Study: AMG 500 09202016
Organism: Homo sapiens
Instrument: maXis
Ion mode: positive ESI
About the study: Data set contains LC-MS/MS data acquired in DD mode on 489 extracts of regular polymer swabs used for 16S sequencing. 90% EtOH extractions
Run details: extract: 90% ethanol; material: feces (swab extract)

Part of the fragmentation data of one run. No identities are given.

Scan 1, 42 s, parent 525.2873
Peak m/z	Relative intensity
89.0576	1
120.0804	1
159.9834	1
177.1075	1
215.0103	1
218.1518	1
222.0146	1
251.0808	1
304.0157	1
437.2366	1
438.1232	1
451.1179	1
465.1840	1
481.2046	1
483.1533	1
523.1910	2
523.3433	1
525.2868	100

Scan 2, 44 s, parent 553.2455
Peak m/z	Relative intensity
133.0846	1
167.0846	1
230.0948	1
236.1193	1
307.0275	1
401.1850	1
437.2381	7
438.2388	3
441.1473	1
442.1353	1
495.2427	20
496.2551	6
497.2427	2
502.8343	1
508.1319	1
528.0017	1
551.2921	2
553.2453	100

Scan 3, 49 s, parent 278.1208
Peak m/z	Relative intensity
120.0830	29
126.0450	21
138.0294	13
147.0408	26
155.0486	13
156.0448	24
163.0087	14
170.0974	14
176.1172	14
189.1184	15
195.0522	17
201.9237	12
203.0724	16
204.0707	23
249.0522	20
259.0976	19
265.0999	14
278.1169	100

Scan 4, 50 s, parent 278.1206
Peak m/z	Relative intensity
120.0809	29
137.0379	7
147.0398	8
148.0573	7
166.0847	27
181.0597	7
182.0535	7
183.0804	9
194.1159	7
203.0744	9
205.0756	9
207.0536	17
214.9261	7
231.9322	9
249.1111	8
251.0788	7
253.8769	7
278.1205	100

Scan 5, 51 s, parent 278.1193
Peak m/z	Relative intensity
120.0779	65
125.0229	35
131.0523	21
150.0626	16
166.0899	18
168.0551	15
170.1002	16
174.0706	14
177.0566	21
181.0575	17
183.0755	26
189.0452	18
196.0028	18
205.0161	27
226.0852	19
227.1026	28
256.1059	22
278.1229	100

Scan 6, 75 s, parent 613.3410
Peak m/z	Relative intensity
86.0961	1
89.0617	2
91.0656	2
100.9724	2
179.1225	1
226.9977	1
262.9831	1
275.1393	1
313.3728	2
320.0195	1
429.0909	1
489.1831	2
491.6956	2
505.9240	1
561.2548	1
596.7510	1
610.2280	2
613.3425	100

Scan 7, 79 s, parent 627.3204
Peak m/z	Relative intensity
87.0470	2
103.0402	2
104.0411	1
228.1098	1
245.0656	1
410.9304	2
449.9396	2
451.2174	2
495.2359	2
541.5501	1
549.0032	1
567.1023	1
569.3160	6
570.2657	1
570.3046	1
614.6683	1
625.3060	3
627.3199	100

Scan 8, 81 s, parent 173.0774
Peak m/z	Relative intensity
97.9922	26
108.9036	11
129.0305	15
131.9221	11
136.0701	31
138.0619	16
145.0764	100
147.0393	17
147.0708	15
149.9342	18
150.0138	24
150.0715	15
154.0829	14
156.0744	18
161.0872	15
163.0696	12
170.0851	14
173.0774	40

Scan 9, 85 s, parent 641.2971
Peak m/z	Relative intensity
84.0400	2
147.0630	2
155.0884	2
162.0894	2
280.1009	2
334.1893	2
425.1184	2
459.5074	3
470.7545	2
474.5694	2
525.2896	4
526.2831	4
556.7131	2
564.9595	2
583.2913	33
584.2923	7
585.3071	2
641.3002	100

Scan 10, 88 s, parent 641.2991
Peak m/z	Relative intensity
119.0956	1
145.0961	1
161.0640	1
274.0344	1
297.1119	1
339.0830	1
429.2552	1
449.0986	1
451.2145	1
494.1119	1
525.2899	6
526.3058	2
549.0441	1
583.2934	25
584.2942	7
585.2973	2
638.3607	2
641.2991	100

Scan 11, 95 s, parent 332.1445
Peak m/z	Relative intensity
86.0946	32
103.0390	63
119.0622	34
133.0866	38
147.0319	51
147.0627	37
154.0283	66
159.9992	32
174.1389	50
200.9454	49
207.0805	54
222.0937	45
227.1941	56
249.0402	35
263.0649	39
266.0759	34
280.0578	44
332.1467	100

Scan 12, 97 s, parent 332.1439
Peak m/z	Relative intensity
122.0294	88
133.0757	100
160.0830	71
176.9969	67
182.9972	69
188.0631	71
204.0798	100
207.0560	67
213.1026	78
228.0109	69
245.0461	69
246.0477	69
249.1490	98
275.1046	73
290.1047	73
307.0601	94
308.8925	94
321.1192	80

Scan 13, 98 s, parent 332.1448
Peak m/z	Relative intensity
89.0591	7
102.0682	9
120.0733	8
147.0509	7
156.9864	7
163.0264	7
214.0824	6
221.0470	7
222.0222	7
224.8951	6
233.0696	9
239.0706	6
285.1484	10
303.0476	7
311.1631	7
315.1106	7
317.1918	7
332.1456	100

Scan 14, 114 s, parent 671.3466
Peak m/z	Relative intensity
181.0595	2
184.0918	2
230.1002	2
237.1429	2
266.9977	2
271.1442	3
319.1364	2
326.1727	2
393.2055	3
417.8257	4
472.0500	3
512.3854	3
523.1053	4
597.2732	2
609.1172	3
613.3506	10
614.3495	4
671.3480	100

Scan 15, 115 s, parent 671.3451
Peak m/z	Relative intensity
330.3582	3
340.9028	3
343.9637	3
400.2848	3
405.1372	4
407.1975	4
419.1797	2
509.1211	2
527.0728	3
531.8275	3
551.2775	3
559.2498	2
577.2836	3
613.3447	7
614.3438	5
629.9575	3
650.3785	2
671.3456	100

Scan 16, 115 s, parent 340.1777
Peak m/z	Relative intensity
89.0618	6
113.9616	7
123.0699	9
133.0878	7
144.0662	8
155.0998	8
163.0256	8
198.0760	7
203.1393	7
237.0858	7
250.0846	7
261.0762	6
263.1154	7
288.0825	8
314.1083	8
328.8541	6
338.1715	10
340.1768	100

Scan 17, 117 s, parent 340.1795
Peak m/z	Relative intensity
124.0787	4
134.0562	4
144.0776	4
150.0549	4
155.0899	4
155.1333	4
158.0592	5
165.0548	5
192.1094	4
193.0694	4
207.0528	6
212.1080	4
239.1332	5
262.0923	4
303.9886	4
314.8555	5
338.6766	7
340.1782	100

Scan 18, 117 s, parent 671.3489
Peak m/z	Relative intensity
112.0744	3
165.1029	3
179.0063	3
211.0063	3
345.1506	3
449.8426	3
493.1844	3
542.8896	2
552.4485	2
555.2937	4
583.3065	3
592.0361	2
613.3353	13
614.3430	4
649.2397	3
653.9821	2
668.3953	2
671.3439	100

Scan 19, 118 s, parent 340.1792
Peak m/z	Relative intensity
89.0574	3
134.0927	4
144.0750	3
146.0735	3
153.1006	3
175.0848	3
181.0881	4
192.0296	4
192.1004	3
196.0283	3
197.1350	3
248.0126	3
260.8707	3
269.0170	4
275.8852	3
337.6690	3
338.1701	7
340.1790	100

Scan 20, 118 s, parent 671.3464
Peak m/z	Relative intensity
147.1158	2
148.0993	2
185.0644	2
200.1292	2
279.0098	2
287.0536	2
322.8701	2
419.1959	2
421.7741	2
470.1527	1
589.7715	2
605.5811	2
607.6737	2
613.3382	8
614.3434	6
615.3384	2
627.0050	2
671.3420	100

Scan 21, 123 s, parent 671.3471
Peak m/z	Relative intensity
103.0363	1
190.0183	1
191.0915	1
380.9576	1
469.3485	1
499.8705	1
507.2536	1
517.6116	2
525.2159	1
553.5201	1
566.8712	1
569.3053	3
591.9984	1
613.2665	1
613.3410	24
614.3479	10
668.3937	1
671.3452	100

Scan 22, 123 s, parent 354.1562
Peak m/z	Relative intensity
87.0413	7
103.0375	32
103.0777	8
121.0843	7
159.0480	7
161.1006	7
190.0484	7
211.0631	7
212.0234	9
225.0813	8
238.0519	11
251.0868	11
264.0014	7
277.0930	9
282.0821	7
338.1022	9
352.1648	9
354.1569	100

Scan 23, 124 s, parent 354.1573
Peak m/z	Relative intensity
103.0372	4
103.0681	4
119.0745	5
154.0256	5
159.0232	4
159.0550	6
193.0450	5
195.0912	6
196.1137	4
218.1078	4
222.1138	4
233.0797	4
261.0219	4
262.9322	4
283.8832	4
293.1512	4
298.8409	4
354.1562	100

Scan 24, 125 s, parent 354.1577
Peak m/z	Relative intensity
136.0580	3
148.0704	3
151.1231	6
165.0781	3
195.1252	3
205.8266	3
237.0811	3
245.0986	3
277.0735	3
284.1177	3
301.1320	4
304.8669	3
312.1504	3
323.6716	4
344.1643	5
350.1860	3
351.6535	3
354.1565	100

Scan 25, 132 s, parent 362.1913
Peak m/z	Relative intensity
89.0586	20
111.0728	4
133.0860	12
159.1252	4
164.1084	4
166.0894	7
177.1160	6
186.0598	4
187.1111	3
215.1447	5
230.9737	4
233.0418	4
251.0841	8
265.0307	4
337.2218	4
359.6829	5
360.1895	4
362.1876	100

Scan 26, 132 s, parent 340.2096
Peak m/z	Relative intensity
80.0543	51
89.0588	100
96.0819	12
102.0676	77
103.0409	9
107.0648	10
124.0832	23
125.0298	9
125.0410	8
133.0879	71
142.0915	9
146.0930	17
155.0945	10
178.1171	13
194.0839	10
254.8309	8
333.6627	8
338.1324	8

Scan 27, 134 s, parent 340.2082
Peak m/z	Relative intensity
80.0540	21
87.0426	8
89.0599	100
99.0459	4
102.0679	28
124.0780	18
133.0853	68
155.0970	19
159.1048	5
163.0325	4
168.1073	4
177.1103	18
268.0593	4
283.1100	5
299.0846	4
331.9602	6
338.1494	4
338.3455	4

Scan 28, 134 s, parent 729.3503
Peak m/z	Relative intensity
89.0580	2
104.0368	1
105.0405	1
133.0898	1
258.9618	1
336.0586	1
392.6813	1
566.0011	1
586.0090	1
591.3717	1
613.3419	3
614.3423	1
615.3426	1
671.3405	16
672.3493	3
673.3435	2
725.3854	1
729.3497	100

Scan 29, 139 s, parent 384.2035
Peak m/z	Relative intensity
89.0591	31
102.0700	9
103.0371	5
103.0775	6
113.9797	4
133.0848	7
144.0814	10
147.0652	8
151.0658	5
157.1057	4
166.0907	4
177.1125	19
195.1034	5
321.0750	5
381.6961	8
382.2066	4
382.2923	5
384.2054	100

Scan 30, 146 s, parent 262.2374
Peak m/z	Relative intensity
88.0745	10
102.0920	7
107.0858	4
112.0063	4
117.0928	4
133.0736	6
141.0919	10
147.0764	4
160.9088	3
181.1584	4
200.2009	20
201.2082	6
202.0244	5
220.0286	4
231.0579	4
243.1049	9
246.2349	4
262.2392	100

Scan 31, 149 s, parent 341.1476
Peak m/z	Relative intensity
103.0567	9
110.0622	9
120.0790	14
157.1032	11
161.0654	8
165.0675	8
176.1128	9
179.0674	11
192.0177	8
198.0903	8
209.0970	9
234.0425	8
250.1272	11
276.7293	8
317.0921	11
324.1864	9
339.1841	11
341.1492	100

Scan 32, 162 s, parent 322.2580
Peak m/z	Relative intensity
119.0877	7
131.0679	6
132.1017	12
136.0326	6
149.0807	5
156.1003	6
157.1212	5
171.1003	6
176.1265	7
186.1874	13
189.0496	6
190.0359	6
205.1528	5
207.1046	7
224.1394	8
230.2117	5
285.1753	6
322.2579	100

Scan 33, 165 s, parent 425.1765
Peak m/z	Relative intensity
81.0330	17
83.9445	10
89.0598	25
115.0786	14
117.0925	22
127.0965	11
164.1066	11
168.1052	12
201.7661	13
213.1489	11
228.0617	11
235.1121	11
245.1215	11
281.1780	11
305.1377	10
365.1572	29
398.1674	12
425.1783	100

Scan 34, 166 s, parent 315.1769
Peak m/z	Relative intensity
117.0601	9
118.0800	8
129.0570	7
129.0701	8
140.0531	7
143.0776	10
145.1027	8
149.0642	10
163.0542	8
166.0851	10
170.1373	9
180.1051	8
208.2628	8
251.0520	8
255.1114	8
266.0826	7
286.1635	12
315.1772	100

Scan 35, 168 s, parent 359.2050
Peak m/z	Relative intensity
86.0973	6
93.0742	6
105.0684	6
131.0849	8
137.0616	6
189.0757	8
199.1448	6
213.1386	6
221.1956	8
229.9931	7
238.0572	6
250.1106	7
263.0953	7
267.0784	11
279.9418	6
285.1843	6
357.1405	6
359.2037	100

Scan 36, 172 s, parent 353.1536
Peak m/z	Relative intensity
81.0325	15
121.0637	43
130.0648	26
133.1018	20
146.0576	28
151.1134	16
159.0928	29
160.1256	13
188.0685	55
205.0965	30
210.1267	13
233.1162	28
235.1421	19
293.1339	29
307.1509	23
322.1290	13
333.1319	31
353.1548	100

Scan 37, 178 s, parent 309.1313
Peak m/z	Relative intensity
119.0162	10
120.0797	13
129.0691	15
130.0648	10
130.0899	11
144.0468	10
196.0626	11
233.1505	12
245.7828	17
249.1059	13
250.1031	16
251.1227	11
256.0532	10
268.0604	10
271.1746	10
304.2080	12
307.1538	15
309.1280	100

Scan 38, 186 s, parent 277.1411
Peak m/z	Relative intensity
98.1055	8
117.0310	12
123.9940	10
150.0553	10
157.0859	13
171.1357	11
172.0748	10
172.1440	11
206.0913	6
219.9136	4
230.1120	15
231.1037	15
231.1714	4
233.1872	12
242.1885	14
259.1683	11
277.1426	100

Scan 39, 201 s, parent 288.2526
Peak m/z	Relative intensity
85.0654	14
93.0681	8
99.0435	10
102.0518	8
119.0864	19
121.0137	11
149.0929	8
149.1356	10
167.1096	10
171.1398	15
174.9671	13
200.1087	8
202.2126	11
215.1163	11
229.1616	9
242.2445	29
286.2951	9
288.2568	100

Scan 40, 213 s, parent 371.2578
Peak m/z	Relative intensity
119.0869	9
130.0798	8
145.1008	26
147.1165	50
159.1140	9
161.1324	11
169.1003	14
195.1179	9
197.1318	15
199.1480	23
209.1324	7
211.1465	11
307.2424	12
325.2519	100
326.2576	17
335.2366	15
353.2465	36
371.2545	66

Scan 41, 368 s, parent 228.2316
Peak m/z	Relative intensity
83.0832	6
107.0844	8
154.1023	11
175.1438	6
210.2092	8
228.2322	100

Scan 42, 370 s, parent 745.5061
Peak m/z	Relative intensity
89.0591	1
126.0216	1
171.1374	3
172.1421	1
177.1123	1
227.2032	2
228.2041	1
311.2945	9
312.2986	4
545.3318	1
682.5266	1
741.5566	1
742.5591	2
743.5608	1
745.5062	100

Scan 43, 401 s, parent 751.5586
Peak m/z	Relative intensity
171.1375	12
199.1695	100
200.1742	11
227.2008	89
228.2041	17
255.2324	15
256.2365	2

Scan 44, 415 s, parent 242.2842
Peak m/z	Relative intensity
85.1009	8
99.1094	13
155.1791	7
180.9410	11
242.2810	100

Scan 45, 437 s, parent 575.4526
Peak m/z	Relative intensity
171.1373	11
172.1432	2
199.1701	100
200.1737	9
227.2008	98
228.2054	16
255.2324	14
256.2395	2

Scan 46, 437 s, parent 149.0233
Peak m/z	Relative intensity
91.0512	11
131.0549	10
149.0253	100

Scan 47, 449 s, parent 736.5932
Peak m/z	Relative intensity
87.0439	3
109.0992	2
115.1115	2
117.0902	5
143.1102	2
173.1521	3
175.1328	3
198.0924	2
199.1673	2
227.2004	39
228.2074	2
255.2326	3
325.2807	2
367.3565	3
563.5006	5
564.5116	2
733.4915	2
736.5941	100

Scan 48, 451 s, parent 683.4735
Peak m/z	Relative intensity
103.0402	1
227.1963	3
228.2009	5
233.1807	1
257.1028	1
275.1090	4
279.1318	1
280.1345	2
392.2530	1
399.2663	1
413.2563	3
414.2605	1
457.2778	22
458.2748	7
485.2981	1
595.4849	1
680.5286	1
683.4711	100

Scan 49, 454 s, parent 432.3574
Peak m/z	Relative intensity
98.9828	27
109.1029	14
116.9942	6
135.0799	11
151.0749	20
152.0829	8
161.1355	6
164.0848	20
176.0791	7
190.0970	6
191.1063	100
192.1077	12
403.3172	6
414.3464	10
415.3464	6
429.3708	20
430.3767	36
432.3581	32

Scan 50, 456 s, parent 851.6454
Peak m/z	Relative intensity
199.1692	29
200.1732	2
227.2005	100
228.2038	14
255.2317	96
256.2360	17
283.2640	23
284.2672	4

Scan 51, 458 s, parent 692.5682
Peak m/z	Relative intensity
95.0858	2
109.1010	2
117.0890	3
227.2020	31
228.2041	6
255.2355	1
283.2648	2
299.2612	3
311.2947	2
313.2761	5
314.2798	2
339.2665	2
414.3060	5
552.5406	5
554.5549	2
689.4381	1
689.5306	1
692.5671	100

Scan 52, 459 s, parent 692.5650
Peak m/z	Relative intensity
81.0685	5
143.1086	3
199.1733	7
227.1988	34
228.2077	4
255.2299	4
285.2285	3
299.2574	8
309.2829	4
313.2755	4
414.2956	11
443.7021	3
534.5364	3
552.5317	5
689.4303	3
689.4667	3
690.4984	3
692.5662	100

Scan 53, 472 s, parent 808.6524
Peak m/z	Relative intensity
117.0946	2
171.1361	2
199.1681	2
227.1995	15
228.2051	3
242.1512	1
255.2322	20
256.2363	3
270.1476	2
283.2632	6
288.1556	3
311.2965	7
312.2979	1
334.1639	2
352.1762	7
487.0030	2
805.5599	3
808.6478	100

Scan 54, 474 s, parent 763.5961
Peak m/z	Relative intensity
81.0678	6
87.0476	8
117.0931	4
130.0863	4
171.1374	54
199.1689	100
200.1766	11
227.2013	88
227.2455	4
228.2008	8
255.2318	95
256.2389	15
283.2643	75
284.2643	12
311.2959	60
312.2968	22
327.2220	4
761.5306	5

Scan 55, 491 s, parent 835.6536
Peak m/z	Relative intensity
227.2008	77
228.2041	11
255.2323	100
256.2361	20
257.2401	2
283.2632	70
284.2673	13
285.2681	2
832.7276	5
833.7302	3
835.6552	2

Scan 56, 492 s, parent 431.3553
Peak m/z	Relative intensity
86.1037	5
95.0843	10
98.9842	100
116.9960	5
123.1182	6
137.0601	17
151.0744	26
161.0596	7
165.0535	10
165.0901	25
167.0714	44
179.0692	7
191.1083	9
203.1033	8
207.1036	6
235.1361	5
429.3737	29
431.3545	87

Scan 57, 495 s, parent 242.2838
Peak m/z	Relative intensity
81.0681	14
95.0453	11
125.0987	14
178.1684	7
242.2870	100

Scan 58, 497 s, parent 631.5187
Peak m/z	Relative intensity
199.1668	2
227.2002	92
228.2040	11
255.2316	100
256.2345	19

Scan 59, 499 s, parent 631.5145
Peak m/z	Relative intensity
199.1688	4
227.2000	92
228.2035	13
255.2324	100
256.2350	15
283.2655	4

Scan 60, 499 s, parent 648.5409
Peak m/z	Relative intensity
199.1703	5
227.2010	96
228.2057	14
255.2321	100
256.2352	16
283.2635	5
632.5191	2
648.5425	15

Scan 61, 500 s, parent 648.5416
Peak m/z	Relative intensity
95.0853	2
199.1705	13
200.1729	4
227.2003	100
228.2040	13
255.2319	90
256.2378	16
257.2385	2
283.2611	13
284.2679	4
355.2670	2
479.2365	3
591.3578	2
648.5358	12

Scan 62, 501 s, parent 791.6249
Peak m/z	Relative intensity
199.1681	2
227.2005	93
228.2032	13
255.2320	39
256.2357	7
283.2633	100
284.2668	18
311.2950	12
312.2972	3

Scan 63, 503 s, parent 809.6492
Peak m/z	Relative intensity
83.0851	1
117.0904	1
199.1687	10
200.1717	2
227.2005	19
228.2036	4
255.2311	4
256.2335	1
283.2628	21
284.2695	6
311.2944	13
312.2961	4
525.3741	1
805.6001	1
805.6838	1
806.6110	1
806.6974	1
809.6483	100

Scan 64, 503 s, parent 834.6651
Peak m/z	Relative intensity
227.1998	100
228.2031	10
229.2087	4
299.1446	2
309.2787	77
310.2815	13
311.2923	5
832.7226	12
834.6650	45

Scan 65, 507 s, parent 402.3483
Peak m/z	Relative intensity
81.0688	2
83.0851	1
121.0658	2
133.0650	1
136.0506	7
137.0591	26
138.0679	6
149.0580	2
149.0958	1
150.0663	3
151.0732	2
163.0738	3
164.0803	1
177.0914	12
178.0962	1
191.1059	2
400.3588	1
402.3492	100

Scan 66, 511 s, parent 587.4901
Peak m/z	Relative intensity
81.0714	2
83.0876	3
95.0849	4
199.1689	17
200.1696	4
227.2004	100
228.2042	15
252.2653	3
255.2327	94
256.2355	18
270.2824	2
283.2642	17
284.2652	4
524.5068	8
525.5055	4
566.5115	4
584.5171	3

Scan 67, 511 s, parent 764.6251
Peak m/z	Relative intensity
199.1700	19
227.2016	100
228.2044	11
255.2328	28
256.2372	3
283.2638	91
284.2659	19
285.2695	3
311.2955	21
312.2958	3
569.4084	2
761.6221	2
764.6276	43

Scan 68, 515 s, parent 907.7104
Peak m/z	Relative intensity
227.2009	100
228.2047	13
255.2322	70
256.2360	11
283.2632	74
284.2666	14
311.2945	92
312.2997	19

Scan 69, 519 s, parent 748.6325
Peak m/z	Relative intensity
85.1008	1
117.0880	3
205.1232	2
227.2018	33
228.2040	3
233.1753	2
255.2314	9
256.2360	2
257.2370	1
283.2629	13
284.2654	3
309.2767	10
310.2836	3
311.2940	2
745.5353	2
746.5326	1
746.6092	4
748.6290	100

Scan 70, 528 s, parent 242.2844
Peak m/z	Relative intensity
242.2840	100

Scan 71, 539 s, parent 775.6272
Peak m/z	Relative intensity
227.2002	97
228.2035	12
255.2321	100
256.2358	13
271.2291	3
283.2630	93
284.2649	21
311.2538	2
311.2945	95
312.2950	15
313.2986	3

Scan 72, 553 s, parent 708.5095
Peak m/z	Relative intensity
251.0461	12
327.0780	35
328.0817	6
383.1381	20
384.1404	5
439.2030	45
440.2051	10
495.2648	83
496.2668	23
497.2689	5
551.3297	25
552.3324	9
607.3889	20
608.3906	11
663.4516	100
664.4552	47
665.4615	9
708.5112	14

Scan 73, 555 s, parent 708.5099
Peak m/z	Relative intensity
251.0478	15
327.0791	43
328.0780	6
383.1389	28
384.1467	8
439.1998	42
440.2069	14
495.2675	95
496.2648	21
497.2761	4
551.3238	27
552.3348	13
607.3903	17
608.3912	12
663.4514	100
664.4562	45
665.4535	15
708.5183	10

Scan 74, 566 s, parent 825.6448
Peak m/z	Relative intensity
283.2628	4
284.2719	2
821.6904	2
822.6813	1
825.6443	100
